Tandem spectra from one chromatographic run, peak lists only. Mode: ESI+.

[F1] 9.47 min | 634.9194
# MZ,Intensity (%)
630.954,15
608.775,17
499.374,18
453.370,15
362.928,24
265.977,25
231.031,16
226.950,100
223.125,15
158.967,44

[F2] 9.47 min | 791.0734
# MZ,Intensity (%)
787.557,17
770.849,25
758.035,39
757.531,77
757.030,100
756.528,99
362.922,25
265.962,25
226.954,41
158.963,17

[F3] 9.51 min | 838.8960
# MZ,Intensity (%)
836.578,10
834.584,13
756.528,11
430.912,30
362.927,37
346.185,9
294.935,20
227.954,11
226.953,100
158.966,42

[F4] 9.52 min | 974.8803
# MZ,Intensity (%)
972.665,22
838.843,27
702.861,39
673.892,20
634.875,24
566.886,48
431.920,20
430.912,87
362.925,33
226.951,100

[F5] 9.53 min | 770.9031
# MZ,Intensity (%)
768.485,12
767.495,13
634.862,12
485.285,13
430.913,26
362.931,21
263.256,14
252.870,10
226.951,100
158.965,67

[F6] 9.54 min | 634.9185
# MZ,Intensity (%)
362.926,20
283.254,9
227.957,11
226.952,100
221.044,9
212.089,9
176.215,9
158.964,64
126.002,9
87.053,10

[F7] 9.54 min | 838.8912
# MZ,Intensity (%)
836.578,8
818.191,7
817.867,7
792.171,10
783.202,6
498.888,6
430.911,20
362.930,15
226.951,100
158.966,47

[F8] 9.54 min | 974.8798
# MZ,Intensity (%)
971.683,23
770.851,35
702.864,39
634.881,48
566.884,33
498.901,40
430.914,100
362.926,69
226.954,93
158.967,27

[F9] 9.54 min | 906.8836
# MZ,Intensity (%)
861.896,14
770.848,16
634.875,38
566.886,24
498.905,26
430.918,50
362.925,77
265.967,15
226.952,100
158.973,19

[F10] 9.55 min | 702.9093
# MZ,Intensity (%)
661.716,9
430.921,12
401.226,7
362.928,11
303.923,7
294.939,12
226.951,100
203.062,7
161.025,7
158.963,55

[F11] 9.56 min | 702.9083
# MZ,Intensity (%)
686.200,6
525.333,6
433.225,6
430.912,10
365.141,7
362.936,8
227.955,17
226.952,100
158.963,64
90.980,6

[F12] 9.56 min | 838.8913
# MZ,Intensity (%)
836.075,13
702.867,20
634.870,27
566.888,43
498.905,27
431.921,13
430.912,100
362.927,62
226.951,97
158.966,26

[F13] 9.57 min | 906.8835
# MZ,Intensity (%)
904.679,13
838.843,18
770.852,18
702.867,15
634.877,32
566.888,25
498.901,41
430.913,93
362.924,100
226.953,73

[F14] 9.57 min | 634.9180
# MZ,Intensity (%)
589.399,8
362.939,11
337.103,8
283.264,8
271.832,8
228.954,7
227.957,11
226.952,100
158.965,51
90.977,10

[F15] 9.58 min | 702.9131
# MZ,Intensity (%)
430.909,10
401.223,5
362.925,18
306.120,5
294.939,9
227.961,10
226.952,100
158.963,74
156.017,7
90.977,9

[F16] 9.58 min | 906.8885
# MZ,Intensity (%)
770.844,19
702.862,16
634.870,27
566.888,37
498.898,39
431.914,15
430.912,79
362.925,69
294.940,19
226.951,100

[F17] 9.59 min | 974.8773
# MZ,Intensity (%)
906.807,21
838.831,22
770.846,28
702.864,54
634.874,47
566.889,41
498.900,53
430.913,100
362.928,83
226.951,76

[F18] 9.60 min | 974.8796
# MZ,Intensity (%)
971.714,5
634.879,8
498.904,10
431.925,5
430.913,31
363.922,6
362.926,37
294.940,9
226.952,100
158.965,26

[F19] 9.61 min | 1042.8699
# MZ,Intensity (%)
906.821,35
838.839,31
770.850,47
702.859,48
634.879,35
566.888,50
498.900,36
430.914,83
362.927,69
226.952,100

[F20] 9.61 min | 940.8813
# MZ,Intensity (%)
906.829,24
838.838,19
702.863,25
566.892,23
498.899,20
430.909,98
362.925,79
226.996,19
226.952,100
158.965,42

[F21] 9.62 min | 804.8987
# MZ,Intensity (%)
702.866,8
634.892,11
566.886,12
498.902,14
430.909,44
362.926,41
294.939,16
227.954,11
226.952,100
158.963,16

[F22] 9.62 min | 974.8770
# MZ,Intensity (%)
702.865,3
566.887,4
498.898,6
430.915,27
363.931,5
362.926,18
294.939,7
227.955,8
226.952,100
158.964,23

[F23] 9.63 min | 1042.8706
# MZ,Intensity (%)
906.822,22
770.849,27
702.864,47
634.875,28
566.889,27
498.902,26
430.912,83
362.926,44
226.952,100
158.963,18

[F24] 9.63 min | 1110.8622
# MZ,Intensity (%)
702.860,8
634.872,10
566.892,20
498.900,24
432.916,7
430.915,43
362.925,39
294.936,13
226.952,100
158.964,35

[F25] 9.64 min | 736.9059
# MZ,Intensity (%)
702.872,14
634.877,9
566.892,10
498.907,32
430.916,51
362.927,36
294.939,19
228.950,5
226.951,100
158.964,30

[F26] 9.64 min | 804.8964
# MZ,Intensity (%)
702.872,22
634.879,15
566.885,22
498.904,15
431.921,8
430.911,44
362.924,63
294.936,21
226.953,100
158.964,35

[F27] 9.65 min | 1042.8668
# MZ,Intensity (%)
770.848,7
634.872,9
498.898,18
431.927,6
430.915,31
362.928,35
294.939,19
227.960,8
226.951,100
158.964,30

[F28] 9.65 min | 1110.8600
# MZ,Intensity (%)
974.817,25
906.830,21
838.844,34
702.866,54
634.878,25
566.891,35
498.898,25
430.918,62
362.927,24
226.952,100

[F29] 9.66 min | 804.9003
# MZ,Intensity (%)
702.867,20
634.884,16
566.889,11
561.857,14
498.903,11
461.399,10
430.914,39
362.927,64
226.952,100
158.964,18

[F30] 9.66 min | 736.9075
# MZ,Intensity (%)
702.863,10
566.882,14
498.907,16
431.909,13
430.914,41
362.925,54
294.941,11
228.956,13
226.952,100
158.967,11

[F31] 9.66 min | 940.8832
# MZ,Intensity (%)
906.851,21
906.801,24
770.844,24
634.877,26
567.892,18
430.908,21
362.922,72
227.951,28
226.952,100
158.962,28

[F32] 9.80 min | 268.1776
# MZ,Intensity (%)
266.147,100
252.096,75
244.855,80
216.855,68
215.865,65
202.898,64
190.873,68
128.957,74
106.875,75
85.114,78

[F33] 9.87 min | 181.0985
# MZ,Intensity (%)
169.894,10
141.959,30
140.949,17
130.967,16
118.944,17
113.963,13
100.935,15
98.969,20
97.968,100
95.974,17

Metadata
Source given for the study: LapTop
MS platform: maXis
Study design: 47 runs from 96-well plate positions, measured on a maXis instrument.
Data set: LapTop v2
